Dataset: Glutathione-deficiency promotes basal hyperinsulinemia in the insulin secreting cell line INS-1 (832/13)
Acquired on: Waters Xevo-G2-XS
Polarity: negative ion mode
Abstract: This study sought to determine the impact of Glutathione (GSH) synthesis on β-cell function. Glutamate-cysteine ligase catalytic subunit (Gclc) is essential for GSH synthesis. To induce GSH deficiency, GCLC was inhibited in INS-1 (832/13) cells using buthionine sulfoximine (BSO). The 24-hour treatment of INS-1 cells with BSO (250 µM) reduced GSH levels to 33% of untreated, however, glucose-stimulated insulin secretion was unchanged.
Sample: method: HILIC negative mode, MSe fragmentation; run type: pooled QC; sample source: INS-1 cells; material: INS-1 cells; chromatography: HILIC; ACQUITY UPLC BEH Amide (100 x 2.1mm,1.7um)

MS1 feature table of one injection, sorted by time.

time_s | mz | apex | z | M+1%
283 | 481.156 | 5.7e3 | - | -
283 | 127.049 | 2.5e3 | - | -
284 | 268.092 | 6.2e4 | - | -
284 | 349.094 | 4.9e4 | 1 | 12
284 | 303.110 | 3.6e4 | 1 | 15
284 | 196.060 | 2.8e4 | - | -
284 | 120.047 | 2.2e4 | - | -
284 | 247.061 | 9.5e3 | - | -
284 | 255.232 | 9.3e3 | - | -
284 | 187.040 | 7.6e3 | - | -
284 | 337.096 | 7.6e3 | - | -
284 | 279.187 | 6.8e3 | - | -
284 | 331.084 | 5.5e3 | - | -
284 | 333.049 | 5.0e3 | - | -
284 | 205.050 | 5.0e3 | - | -
284 | 190.036 | 2.7e3 | - | -
285 | 277.073 | 6.1e4 | - | -
285 | 268.095 | 5.8e4 | - | -
285 | 313.119 | 2.3e4 | - | -
285 | 276.079 | 1.3e4 | - | -
285 | 368.465 | 1.2e4 | - | -
285 | 545.153 | 1.1e4 | - | -
285 | 348.096 | 9.8e3 | - | -
285 | 341.064 | 7.3e3 | - | -
285 | 185.021 | 6.0e3 | - | -
285 | 211.037 | 4.1e3 | - | -
285 | 108.055 | 2.8e3 | - | -
285 | 159.076 | 2.5e3 | - | -
286 | 347.065 | 3.3e4 | - | -
286 | 306.088 | 2.9e4 | - | -
286 | 186.092 | 1.7e4 | - | -
286 | 144.081 | 1.3e4 | - | -
286 | 373.124 | 6.7e3 | - | -
287 | 477.146 | 2.3e4 | 1 | 24
287 | 291.006 | 1.1e4 | - | -
287 | 365.133 | 1.0e4 | - | -
287 | 388.096 | 8.4e3 | - | -
287 | 357.106 | 7.6e3 | - | -
287 | 518.131 | 7.4e3 | - | -
287 | 332.093 | 5.8e3 | - | -
287 | 267.097 | 2.8e3 | - | -
288 | 210.036 | 1.9e4 | - | -
288 | 133.051 | 1.8e4 | - | -
288 | 372.121 | 1.5e4 | - | -
288 | 446.058 | 1.5e4 | - | -
288 | 275.032 | 1.1e4 | - | -
288 | 226.012 | 6.2e3 | - | -
288 | 165.990 | 5.6e3 | - | -
288 | 132.047 | 5.1e3 | - | -
288 | 492.171 | 2.7e3 | - | -
289 | 146.045 | 2.3e4 | - | -
289 | 464.169 | 1.3e4 | - | -
289 | 535.205 | 5.5e3 | - | -
289 | 381.124 | 4.1e3 | 1 | 17
290 | 114.055 | 4.2e4 | - | -
290 | 214.071 | 2.3e4 | - | -
290 | 187.008 | 4.4e3 | - | -
290 | 203.022 | 3.3e3 | - | -
292 | 564.224 | 4.8e4 | - | -
292 | 335.068 | 3.9e4 | - | -
292 | 603.236 | 2.4e4 | - | -
292 | 541.206 | 2.3e4 | - | -
292 | 573.224 | 1.2e4 | - | -
292 | 644.264 | 1.0e4 | - | -
292 | 671.265 | 7.6e3 | - | -
292 | 384.084 | 4.9e3 | - | -
292 | 506.192 | 3.8e3 | 1 | 39
292 | 583.272 | 3.5e3 | - | -
292 | 425.139 | 3.4e3 | - | -
293 | 588.213 | 9.4e3 | - | -
293 | 560.219 | 2.7e3 | - | -
294 | 235.077 | 6.0e4 | 1 | 10
294 | 193.065 | 5.9e4 | 1 | 8
294 | 232.903 | 4.7e4 | - | -
294 | 79.956 | 4.0e4 | - | -
294 | 475.411 | 3.6e4 | - | -
294 | 106.980 | 9.4e3 | - | -
294 | 751.240 | 8.4e3 | 1 | 31
294 | 205.065 | 5.5e3 | - | -
294 | 136.007 | 3.1e3 | - | -
294 | 93.971 | 2.9e3 | - | -
294 | 311.023 | 2.4e3 | - | -
295 | 181.994 | 4.5e4 | - | -
295 | 177.035 | 6.8e3 | - | -
295 | 191.049 | 5.3e3 | - | -
295 | 178.052 | 3.5e3 | - | -
295 | 223.075 | 3.4e3 | - | -
295 | 380.962 | 3.0e3 | - | -
296 | 379.103 | 3.3e3 | - | -
297 | 497.685 | 5.4e4 | - | -
297 | 128.034 | 3.4e4 | - | -
297 | 357.109 | 7.8e3 | - | -
297 | 638.202 | 4.9e3 | - | -
297 | 372.147 | 4.6e3 | - | -
298 | 292.140 | 4.2e4 | - | -
298 | 212.223 | 1.9e4 | - | -
298 | 201.024 | 1.6e4 | - | -
298 | 573.225 | 1.5e4 | - | -
298 | 134.045 | 1.3e4 | - | -
298 | 644.262 | 1.2e4 | - | -
